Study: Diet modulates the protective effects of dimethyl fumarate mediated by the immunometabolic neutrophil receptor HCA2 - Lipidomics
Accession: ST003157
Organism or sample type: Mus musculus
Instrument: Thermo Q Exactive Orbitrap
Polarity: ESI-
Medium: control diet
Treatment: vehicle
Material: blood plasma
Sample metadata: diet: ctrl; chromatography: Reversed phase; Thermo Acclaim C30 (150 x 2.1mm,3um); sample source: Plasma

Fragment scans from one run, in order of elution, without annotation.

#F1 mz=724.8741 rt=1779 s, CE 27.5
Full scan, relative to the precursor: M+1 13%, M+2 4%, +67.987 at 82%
"ProductMz","I(rel)"
"56.015","24"
"56.018","26"
"91.972","28"
"91.977","100"
"112.987","49"
"248.961","52"
"251.778","35"
"288.355","33"
"422.328","36"
"428.672","36"
"608.003","36"

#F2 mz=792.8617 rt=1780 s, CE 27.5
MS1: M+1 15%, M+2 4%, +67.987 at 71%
"ProductMz","I(rel)"
"83.903","31"
"83.909","32"
"91.972","66"
"91.978","89"
"112.987","100"
"180.973","40"
"248.959","69"
"304.767","34"
"340.658","39"
"400.417","37"
"526.989","39"
"713.373","45"

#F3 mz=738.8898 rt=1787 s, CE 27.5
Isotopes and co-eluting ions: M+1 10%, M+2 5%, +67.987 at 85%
"ProductMz","I(rel)"
"79.978","30"
"91.976","100"
"134.174","26"
"317.038","30"
"561.373","33"

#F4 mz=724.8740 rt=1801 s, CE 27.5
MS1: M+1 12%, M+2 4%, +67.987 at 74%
"ProductMz","I(rel)"
"52.011","21"
"91.975","100"
"112.987","52"
"190.802","26"
"248.961","43"
"476.244","28"

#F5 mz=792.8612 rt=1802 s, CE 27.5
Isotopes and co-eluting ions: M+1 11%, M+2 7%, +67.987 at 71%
"ProductMz","I(rel)"
"91.974","100"
"91.979","41"
"112.987","70"
"248.962","97"
"316.950","71"
"327.683","38"
"338.023","42"
"353.289","39"
"565.899","39"

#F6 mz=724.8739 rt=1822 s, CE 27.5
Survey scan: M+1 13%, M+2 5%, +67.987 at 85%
"ProductMz","I(rel)"
"91.977","100"
"112.987","45"
"235.811","29"
"295.937","30"
"324.366","27"
"404.135","32"

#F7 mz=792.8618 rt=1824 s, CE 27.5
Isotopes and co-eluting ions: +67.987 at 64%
"ProductMz","I(rel)"
"91.973","66"
"112.987","71"
"248.961","100"
"280.350","34"
"315.121","32"
"318.694","33"
"355.992","31"
"651.487","47"

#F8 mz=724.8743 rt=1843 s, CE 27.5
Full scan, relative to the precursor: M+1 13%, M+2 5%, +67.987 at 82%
"ProductMz","I(rel)"
"91.972","97"
"91.978","95"
"112.987","100"
"148.899","59"
"198.974","52"
"406.673","54"
"692.449","57"

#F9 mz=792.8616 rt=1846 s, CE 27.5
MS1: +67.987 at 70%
"ProductMz","I(rel)"
"74.963","24"
"91.977","100"
"112.987","99"
"180.974","38"
"248.961","69"
"281.701","27"
"316.947","35"
"344.334","30"
"399.484","25"
"542.305","27"
"554.026","26"
"759.454","29"

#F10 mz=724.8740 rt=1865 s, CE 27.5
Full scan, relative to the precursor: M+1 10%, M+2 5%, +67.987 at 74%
"ProductMz","I(rel)"
"91.972","100"
"91.978","98"
"112.987","89"
"248.961","45"
"290.020","43"
"464.460","50"
"471.761","42"
"562.625","50"
"637.620","57"

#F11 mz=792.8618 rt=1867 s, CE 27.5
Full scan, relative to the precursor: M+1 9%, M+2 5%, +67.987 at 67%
"ProductMz","I(rel)"
"88.009","24"
"91.974","100"
"112.987","33"
"248.961","91"
"493.797","30"
"619.581","26"
"773.544","28"

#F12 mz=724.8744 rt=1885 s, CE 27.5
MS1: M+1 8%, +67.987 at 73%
"ProductMz","I(rel)"
"91.975","100"
"91.980","23"
"112.987","42"
"248.961","63"
"352.808","26"
"477.829","24"
"717.197","28"

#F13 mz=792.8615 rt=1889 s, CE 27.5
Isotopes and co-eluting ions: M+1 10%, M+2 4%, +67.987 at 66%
"ProductMz","I(rel)"
"88.945","21"
"91.976","100"
"92.902","25"
"112.932","21"
"112.988","34"
"116.993","23"
"248.960","40"

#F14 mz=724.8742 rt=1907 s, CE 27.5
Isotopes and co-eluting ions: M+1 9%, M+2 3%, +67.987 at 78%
"ProductMz","I(rel)"
"91.976","100"
"112.987","63"
"140.830","25"
"248.962","34"
"433.151","32"
"483.295","32"

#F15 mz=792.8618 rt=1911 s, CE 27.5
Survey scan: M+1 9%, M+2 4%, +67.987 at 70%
"ProductMz","I(rel)"
"56.027","37"
"91.972","100"
"91.978","80"
"92.085","39"
"112.987","74"
"170.154","48"
"208.797","43"
"248.961","96"
"299.124","52"
"306.917","41"
"322.299","53"
"330.900","54"
"482.799","49"
"525.400","46"

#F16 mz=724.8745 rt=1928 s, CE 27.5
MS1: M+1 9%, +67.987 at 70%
"ProductMz","I(rel)"
"53.937","22"
"91.972","61"
"91.978","100"
"112.987","61"
"168.213","30"
"617.887","31"
"634.258","37"

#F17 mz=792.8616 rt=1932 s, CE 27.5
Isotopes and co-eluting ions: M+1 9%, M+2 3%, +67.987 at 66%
"ProductMz","I(rel)"
"91.975","100"
"112.928","23"
"112.987","49"
"248.960","35"
"316.949","28"
"317.935","24"
"757.366","28"

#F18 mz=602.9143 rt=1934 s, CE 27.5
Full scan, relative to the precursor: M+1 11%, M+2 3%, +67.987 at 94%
"ProductMz","I(rel)"
"91.974","100"
"112.987","58"
"138.038","35"
"216.224","38"
"226.262","36"
"298.027","38"

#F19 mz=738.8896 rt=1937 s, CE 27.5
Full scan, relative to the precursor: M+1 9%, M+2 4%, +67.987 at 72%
"ProductMz","I(rel)"
"54.759","22"
"59.195","23"
"78.462","26"
"83.469","29"
"91.974","100"
"101.026","27"
"216.398","25"
"224.447","29"
"261.440","33"

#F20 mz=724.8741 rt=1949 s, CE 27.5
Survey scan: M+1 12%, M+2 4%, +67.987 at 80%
"ProductMz","I(rel)"
"88.917","29"
"91.973","62"
"91.978","51"
"112.987","100"
"147.026","34"
"248.960","70"
"254.823","45"
"316.135","37"
"659.324","37"

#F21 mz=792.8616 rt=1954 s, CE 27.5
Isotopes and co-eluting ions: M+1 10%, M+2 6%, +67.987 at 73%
"ProductMz","I(rel)"
"67.904","25"
"91.974","100"
"112.987","61"
"248.962","47"
"466.125","38"
"779.453","29"

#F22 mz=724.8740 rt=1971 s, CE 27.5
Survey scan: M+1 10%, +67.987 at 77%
"ProductMz","I(rel)"
"54.032","23"
"58.994","26"
"72.952","20"
"91.976","100"
"112.987","46"
"161.899","27"
"181.119","29"
"233.911","30"
"248.961","44"
"523.273","28"

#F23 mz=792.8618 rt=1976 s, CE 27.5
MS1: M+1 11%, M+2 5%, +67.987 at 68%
"ProductMz","I(rel)"
"91.972","86"
"91.978","71"
"112.987","66"
"195.931","34"
"248.960","100"
"253.293","38"
"488.459","43"

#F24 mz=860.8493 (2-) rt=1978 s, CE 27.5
"ProductMz","I(rel)"
"146.920","15"
"214.190","18"
"240.703","18"
"248.961","96"
"264.268","21"
"289.983","22"
"316.948","100"
"384.936","34"
"411.105","23"

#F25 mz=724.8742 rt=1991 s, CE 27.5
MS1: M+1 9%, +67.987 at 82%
"ProductMz","I(rel)"
"55.903","34"
"91.973","100"
"91.979","63"
"107.057","26"
"112.003","30"
"112.987","61"
"248.960","44"

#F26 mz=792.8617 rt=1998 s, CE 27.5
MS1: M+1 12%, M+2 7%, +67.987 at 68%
"ProductMz","I(rel)"
"69.045","28"
"91.977","100"
"112.987","68"
"248.961","50"
"316.949","34"
"484.740","38"
"582.040","37"

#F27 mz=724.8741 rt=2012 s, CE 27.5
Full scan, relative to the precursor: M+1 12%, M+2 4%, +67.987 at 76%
"ProductMz","I(rel)"
"91.973","97"
"91.979","71"
"112.987","67"
"124.865","40"
"248.960","100"
"275.959","48"
"365.247","47"
"708.900","53"

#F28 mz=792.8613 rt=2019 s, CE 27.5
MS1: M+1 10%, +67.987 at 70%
"ProductMz","I(rel)"
"56.053","33"
"72.915","39"
"78.928","43"
"91.972","100"
"91.978","83"
"112.987","90"
"180.975","69"
"248.961","85"
"418.491","49"
"419.110","44"
"607.664","51"
"609.025","44"

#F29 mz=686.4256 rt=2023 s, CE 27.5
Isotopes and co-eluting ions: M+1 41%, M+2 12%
"ProductMz","I(rel)"
"54.082","28"
"91.978","100"
"253.267","34"
"553.445","61"
"597.440","56"
"641.430","44"

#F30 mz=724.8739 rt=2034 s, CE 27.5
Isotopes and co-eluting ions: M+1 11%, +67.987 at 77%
"ProductMz","I(rel)"
"51.023","21"
"91.975","100"
"112.987","45"
"481.415","29"
"602.211","30"
"625.712","39"

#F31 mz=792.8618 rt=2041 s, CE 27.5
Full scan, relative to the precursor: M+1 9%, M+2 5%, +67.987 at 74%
"ProductMz","I(rel)"
"91.976","100"
"112.987","45"
"248.961","44"
"285.300","21"
"325.264","20"
"400.220","23"
"439.312","24"
"719.754","23"
"767.836","22"

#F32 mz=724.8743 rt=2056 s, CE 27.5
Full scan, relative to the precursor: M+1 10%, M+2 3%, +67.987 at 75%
"ProductMz","I(rel)"
"91.972","97"
"91.978","100"
"112.987","91"
"248.960","84"
"295.708","51"
"592.748","54"

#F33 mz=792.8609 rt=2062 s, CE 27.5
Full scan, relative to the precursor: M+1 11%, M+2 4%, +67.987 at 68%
"ProductMz","I(rel)"
"91.973","100"
"112.987","57"
"113.889","29"
"248.960","50"
"533.933","33"
"569.535","43"
"679.192","29"
"783.561","30"

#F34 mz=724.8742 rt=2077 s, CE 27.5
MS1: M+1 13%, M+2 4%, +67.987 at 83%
"ProductMz","I(rel)"
"73.063","23"
"91.976","100"
"112.987","47"
"137.099","27"
"216.773","31"
"248.960","50"
"383.463","36"
"432.968","31"

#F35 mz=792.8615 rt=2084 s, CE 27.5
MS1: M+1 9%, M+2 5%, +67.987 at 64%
"ProductMz","I(rel)"
"60.925","26"
"91.974","100"
"92.040","28"
"94.856","29"
"112.988","43"
"178.132","34"
"248.961","73"
"700.743","30"
"725.758","38"

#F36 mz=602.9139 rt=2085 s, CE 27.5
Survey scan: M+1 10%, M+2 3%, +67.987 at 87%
"ProductMz","I(rel)"
"67.036","44"
"70.017","43"
"70.899","41"
"71.074","38"
"91.973","71"
"91.978","100"
"112.987","78"

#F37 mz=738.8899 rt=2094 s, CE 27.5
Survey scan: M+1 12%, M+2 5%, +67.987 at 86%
"ProductMz","I(rel)"
"87.926","30"
"91.972","72"
"91.977","100"
"98.095","35"
"186.004","40"
"305.331","40"
"355.814","35"
"367.234","40"
"370.941","43"
"392.940","34"
"619.762","52"

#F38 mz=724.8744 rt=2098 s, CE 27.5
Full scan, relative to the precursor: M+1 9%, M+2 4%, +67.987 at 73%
"ProductMz","I(rel)"
"54.911","22"
"91.975","100"
"112.987","49"
"113.859","23"
"187.984","23"
"295.955","26"
"430.850","25"
"624.313","29"

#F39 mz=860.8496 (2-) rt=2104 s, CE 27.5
"ProductMz","I(rel)"
"119.219","10"
"120.041","11"
"147.086","15"
"193.463","16"
"248.790","16"
"248.961","100"
"316.949","67"
"348.044","20"
"384.936","26"
"408.910","17"
"931.294","24"
"1130.286","25"

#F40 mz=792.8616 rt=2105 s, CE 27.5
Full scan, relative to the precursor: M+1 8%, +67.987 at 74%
"ProductMz","I(rel)"
"91.975","100"
"100.905","22"
"112.987","65"
"125.948","21"
"248.961","45"
"364.760","24"
"419.218","26"
"479.229","26"

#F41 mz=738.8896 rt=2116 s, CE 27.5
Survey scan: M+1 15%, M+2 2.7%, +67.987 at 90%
"ProductMz","I(rel)"
"91.974","100"
"112.987","40"
"195.010","36"
"281.994","40"
"348.169","40"
"415.241","34"
"430.767","33"
"462.411","33"

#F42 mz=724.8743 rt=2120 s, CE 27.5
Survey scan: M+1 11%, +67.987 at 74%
"ProductMz","I(rel)"
"56.022","33"
"91.972","100"
"91.978","77"
"112.987","91"
"140.130","41"
"188.940","48"
"234.961","47"
"248.960","62"
"305.366","56"
"570.175","48"

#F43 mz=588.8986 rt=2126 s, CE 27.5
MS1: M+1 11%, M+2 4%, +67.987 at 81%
"ProductMz","I(rel)"
"91.972","20"
"91.977","86"
"99.870","18"
"112.987","100"
"180.974","29"
"248.961","31"
"257.945","21"
"299.862","25"
"313.855","24"
"433.909","24"

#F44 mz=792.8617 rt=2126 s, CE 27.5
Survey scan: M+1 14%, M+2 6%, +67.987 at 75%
"ProductMz","I(rel)"
"75.072","29"
"91.976","100"
"97.015","26"
"112.987","28"
"202.055","25"
"219.162","31"
"231.111","28"
"248.961","69"
"632.638","34"

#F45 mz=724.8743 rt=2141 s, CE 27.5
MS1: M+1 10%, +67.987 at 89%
"ProductMz","I(rel)"
"91.977","100"
"248.961","44"
"368.853","34"
"679.434","46"

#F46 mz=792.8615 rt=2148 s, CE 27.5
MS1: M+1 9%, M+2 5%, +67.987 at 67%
"ProductMz","I(rel)"
"91.972","67"
"91.978","100"
"112.987","65"
"115.888","34"
"126.987","40"
"180.974","47"
"248.961","92"
"699.725","52"
"744.704","40"

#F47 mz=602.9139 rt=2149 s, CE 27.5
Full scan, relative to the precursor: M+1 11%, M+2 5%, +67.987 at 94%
"ProductMz","I(rel)"
"61.001","48"
"91.973","100"
"91.978","84"
"112.987","67"
"191.150","43"
"198.058","46"
"487.125","46"

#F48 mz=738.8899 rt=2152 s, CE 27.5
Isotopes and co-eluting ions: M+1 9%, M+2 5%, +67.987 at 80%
"ProductMz","I(rel)"
"54.022","28"
"91.977","100"
"106.980","30"
"112.987","35"
"230.002","30"
"248.961","39"
"336.223","35"
"519.251","32"

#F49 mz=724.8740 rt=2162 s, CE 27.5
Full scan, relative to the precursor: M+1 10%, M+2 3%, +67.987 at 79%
"ProductMz","I(rel)"
"76.882","22"
"91.977","100"
"248.961","43"
"318.781","27"

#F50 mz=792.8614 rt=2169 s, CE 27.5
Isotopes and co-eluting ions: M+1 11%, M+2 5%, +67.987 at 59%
"ProductMz","I(rel)"
"90.049","29"
"91.973","100"
"91.979","53"
"112.987","33"
"113.090","30"
"206.245","34"
"248.961","44"

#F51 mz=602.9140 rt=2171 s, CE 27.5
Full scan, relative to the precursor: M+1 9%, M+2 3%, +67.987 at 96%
"ProductMz","I(rel)"
"50.510","44"
"60.347","48"
"61.150","53"
"91.975","100"
"128.678","51"
"129.265","50"
"151.236","53"
"151.669","50"
"163.609","56"
"203.565","55"
"215.118","56"

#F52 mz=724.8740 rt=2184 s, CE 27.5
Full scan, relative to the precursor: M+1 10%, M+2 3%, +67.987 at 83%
"ProductMz","I(rel)"
"91.973","100"
"112.987","45"
"194.894","34"
"248.961","38"
"318.118","32"

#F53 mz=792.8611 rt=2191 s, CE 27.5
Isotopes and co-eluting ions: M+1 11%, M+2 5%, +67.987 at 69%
"ProductMz","I(rel)"
"75.879","21"
"77.077","21"
"91.974","100"
"107.936","22"
"112.987","58"
"162.148","24"
"214.929","24"
"237.967","24"
"248.961","63"
"251.048","24"
"361.691","27"
"486.176","26"
"629.608","30"

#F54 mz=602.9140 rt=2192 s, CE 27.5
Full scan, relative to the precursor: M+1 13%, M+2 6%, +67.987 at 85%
"ProductMz","I(rel)"
"59.969","50"
"91.973","100"
"91.978","70"
"282.136","61"
"300.010","57"
"550.125","59"

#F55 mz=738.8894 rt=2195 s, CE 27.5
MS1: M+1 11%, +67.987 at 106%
"ProductMz","I(rel)"
"53.055","20"
"91.975","100"
"155.933","27"
"221.796","23"
"514.485","26"

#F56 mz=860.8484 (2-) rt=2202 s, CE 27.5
"ProductMz","I(rel)"
"159.623","5"
"180.974","19"
"181.394","6"
"193.687","8"
"248.961","100"
"279.674","8"
"316.948","73"
"337.142","8"
"355.740","8"
"384.936","31"
"548.804","10"
"563.569","9"
"633.960","11"
"667.986","10"

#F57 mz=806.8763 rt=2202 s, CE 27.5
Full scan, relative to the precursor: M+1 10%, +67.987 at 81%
"ProductMz","I(rel)"
"79.986","36"
"91.972","68"
"91.978","95"
"112.987","100"
"248.961","97"
"257.168","38"
"262.979","51"
"331.373","42"
"515.773","53"
"542.880","45"

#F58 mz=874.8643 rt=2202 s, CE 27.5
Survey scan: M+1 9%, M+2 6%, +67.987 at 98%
"ProductMz","I(rel)"
"76.902","29"
"91.978","100"
"112.987","60"
"248.960","64"
"316.947","34"
"617.380","33"

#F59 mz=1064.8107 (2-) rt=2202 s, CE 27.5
"ProductMz","I(rel)"
"164.267","7"
"180.974","13"
"204.187","7"
"248.961","91"
"316.948","100"
"378.262","9"
"384.936","66"
"391.427","10"
"452.923","53"
"476.288","11"
"520.910","23"
"531.532","9"
"707.158","10"
"1023.908","11"
"1126.663","10"
"1702.014","14"

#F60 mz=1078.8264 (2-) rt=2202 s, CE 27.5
"ProductMz","I(rel)"
"191.843","11"
"198.288","14"
"215.147","13"
"248.962","72"
"262.977","28"
"316.948","100"
"330.965","30"
"384.937","67"
"398.953","26"
"452.922","27"
"520.908","23"
"534.934","20"
"809.855","20"
"1172.126","22"

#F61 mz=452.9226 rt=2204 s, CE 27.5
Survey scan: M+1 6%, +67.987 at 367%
"ProductMz","I(rel)"
"72.969","9"
"91.972","16"
"91.978","21"
"112.987","100"
"140.067","10"
"190.934","10"
"199.893","10"
"392.708","10"
"424.394","11"

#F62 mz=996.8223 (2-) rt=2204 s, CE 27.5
"ProductMz","I(rel)"
"180.975","16"
"248.961","98"
"307.037","7"
"316.948","100"
"316.984","6"
"384.935","58"
"443.081","6"
"452.922","33"
"520.911","16"
"588.904","11"
"907.295","6"

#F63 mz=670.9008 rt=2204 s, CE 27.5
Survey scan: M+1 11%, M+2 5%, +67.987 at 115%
"ProductMz","I(rel)"
"67.934","27"
"91.973","100"
"91.979","71"
"101.033","32"
"112.987","66"
"248.963","36"
"330.845","36"
"371.028","34"

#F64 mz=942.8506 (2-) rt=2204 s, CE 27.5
"ProductMz","I(rel)"
"180.974","26"
"224.152","11"
"236.124","12"
"248.960","100"
"262.977","31"
"280.310","12"
"309.562","13"
"315.243","11"
"316.948","74"
"330.964","35"
"384.935","26"
"452.919","16"
"482.216","14"
"594.341","14"
"1131.712","16"
"1373.235","17"
"1513.002","17"

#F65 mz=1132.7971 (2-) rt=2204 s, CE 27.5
"ProductMz","I(rel)"
"180.974","14"
"200.987","9"
"211.863","9"
"231.739","10"
"240.295","10"
"248.961","75"
"260.825","9"
"316.948","100"
"363.697","11"
"384.935","77"
"452.924","64"
"463.461","11"
"520.911","33"
"522.943","12"
"588.899","27"
"656.884","17"
"845.989","13"
"1623.100","16"

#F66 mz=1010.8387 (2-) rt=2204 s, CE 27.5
"ProductMz","I(rel)"
"180.974","22"
"248.961","100"
"262.977","30"
"316.948","88"
"330.965","29"
"384.936","55"
"398.954","26"
"452.924","16"
"466.940","26"
"520.913","18"
"824.387","16"

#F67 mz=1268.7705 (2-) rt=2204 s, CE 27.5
"ProductMz","I(rel)"
"180.974","29"
"233.141","15"
"248.961","100"
"316.947","88"
"384.936","73"
"452.924","64"
"482.135","20"
"520.909","70"
"588.900","32"
"790.030","23"
"1003.483","23"
"1994.339","25"
"2137.459","25"

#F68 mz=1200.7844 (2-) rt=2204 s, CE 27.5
"ProductMz","I(rel)"
"166.822","9"
"180.975","23"
"242.757","14"
"248.961","99"
"312.725","13"
"316.948","100"
"384.934","92"
"452.924","73"
"520.910","58"
"588.898","31"
"656.894","19"
"724.867","26"
"1545.636","20"

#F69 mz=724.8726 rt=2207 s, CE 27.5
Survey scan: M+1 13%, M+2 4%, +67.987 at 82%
"ProductMz","I(rel)"
"61.899","24"
"63.046","22"
"91.975","100"
"112.987","61"
"162.858","23"
"186.084","30"
"248.960","27"
"348.996","29"
"499.350","35"
"632.520","28"
"707.745","28"
